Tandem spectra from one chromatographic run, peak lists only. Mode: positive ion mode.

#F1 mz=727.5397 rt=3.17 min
Product m/z:
309.209,323.224,383.247,443.267,607.494,667.516,727.538
rel. int.:
0.105,0.071,0.066,0.203,0.088,1.000,0.122

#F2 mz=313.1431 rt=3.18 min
Product m/z:
59.063,91.056,121.031,124.116,149.022,155.080,205.086,212.135,231.221,239.067,253.159,260.211,278.222,295.103,295.231,295.269,296.227,313.145
rel. int.:
0.123,0.820,0.035,0.024,1.000,0.047,0.364,0.035,0.033,0.087,0.068,0.091,0.096,0.037,0.106,0.028,0.158,0.848

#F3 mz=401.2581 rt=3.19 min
Product m/z:
59.062,81.070,121.105,132.136,160.991,271.156,312.297,323.227,341.091,343.190,343.207,383.239,383.272,383.315,384.353,401.254
rel. int.:
0.087,0.029,0.027,0.065,0.041,0.027,0.057,1.000,0.202,0.030,0.045,0.235,0.064,0.159,0.024,0.403

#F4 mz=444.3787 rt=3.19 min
Product m/z:
59.063,309.210,310.214,323.225,324.228,325.230,341.233,384.250,384.283,444.379
rel. int.:
0.409,0.037,0.117,0.141,0.491,0.013,0.010,0.144,0.016,1.000

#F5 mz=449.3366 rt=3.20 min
Product m/z:
59.063,104.993,307.248,315.226,367.280,389.211,389.260,414.331,449.343
rel. int.:
0.288,0.066,0.023,0.067,1.000,0.023,0.365,0.040,0.925

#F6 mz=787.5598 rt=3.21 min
Product m/z:
184.073,309.214,323.225,383.241,401.251,443.267,443.318,443.350,475.265,503.196,503.354,607.487,635.490,653.506,667.515,667.541,727.324,727.352,727.413,727.460,727.481,727.511,727.538,727.596,743.531,770.417,787.551
rel. int.:
0.049,0.096,0.039,0.085,0.051,0.785,0.082,0.104,0.038,0.079,0.018,0.022,0.069,0.042,0.215,0.024,0.021,0.032,0.047,0.016,0.080,0.077,0.196,0.039,0.016,0.016,1.000

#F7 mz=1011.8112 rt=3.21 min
Product m/z:
309.205,309.214,475.285,635.504,667.512,727.489,727.538,951.587,951.652,951.722,951.783,1011.808
rel. int.:
0.019,0.028,0.027,0.041,0.902,0.027,0.091,0.040,0.089,0.040,0.074,1.000

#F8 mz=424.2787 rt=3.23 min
Product m/z:
237.148,239.146,266.153,323.227,341.230,364.259,383.248,389.346,407.333,424.281
rel. int.:
0.114,0.086,0.029,1.000,0.042,0.021,0.168,0.047,0.060,0.247

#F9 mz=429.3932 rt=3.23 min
Product m/z:
59.061,59.071,67.054,109.103,119.080,132.131,132.140,133.066,133.098,149.097,162.134,163.108,165.093,175.147,245.225,254.208,263.239,281.253,309.241,347.210,362.313,369.111,369.276,373.197,380.320,383.311,383.330,394.332,394.364,394.382,394.399,411.390,412.292,412.370,412.394,429.387
rel. int.:
0.115,0.097,0.041,0.243,0.083,0.087,0.131,0.117,0.058,0.093,0.129,0.129,0.624,0.134,0.238,0.081,0.246,0.297,0.356,0.424,0.144,0.097,0.486,0.098,0.599,0.396,0.619,0.151,0.452,0.226,0.151,1.000,0.051,0.789,0.205,0.569

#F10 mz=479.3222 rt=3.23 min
Product m/z:
59.063,88.114,89.120,132.141,140.072,164.073,173.077,195.962,309.215,323.219,323.236,335.246,383.249,401.331,413.256,415.376,419.229,419.245,419.336,425.350,433.381,443.260,443.338,443.357,443.383,444.254,444.349,444.398,461.372,461.398,461.431,477.796,479.324
rel. int.:
0.200,0.101,0.022,0.009,0.008,0.006,0.009,0.006,0.037,0.018,0.015,0.007,0.019,0.007,0.006,0.019,0.023,0.012,0.024,0.006,0.013,0.043,0.015,0.016,0.042,0.010,0.010,0.006,0.080,0.023,0.010,0.008,1.000

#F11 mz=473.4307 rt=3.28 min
Product m/z:
59.063,88.077,88.113,406.339,413.265,455.337,473.428
rel. int.:
0.127,0.062,0.768,0.016,0.105,0.025,1.000

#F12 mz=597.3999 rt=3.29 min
Product m/z:
165.091,203.141,219.174,281.247,299.259,301.215,317.269,319.223,429.371,544.480,561.488,562.491,579.495,580.373,580.499
rel. int.:
0.164,0.020,1.000,0.078,0.028,0.041,0.044,0.136,0.103,0.076,0.030,0.350,0.081,0.069,0.174

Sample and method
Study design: Glioblastoma stem-like cells (GSC 8-11) were transduced with lentiviral shRNA against ACADM (two hairpins) or a scrambled control to see how lipid levels change when ACADM is knocked down. Each sample was split into four replicates for lipidomics.
Run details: run type: pooled QC
Title: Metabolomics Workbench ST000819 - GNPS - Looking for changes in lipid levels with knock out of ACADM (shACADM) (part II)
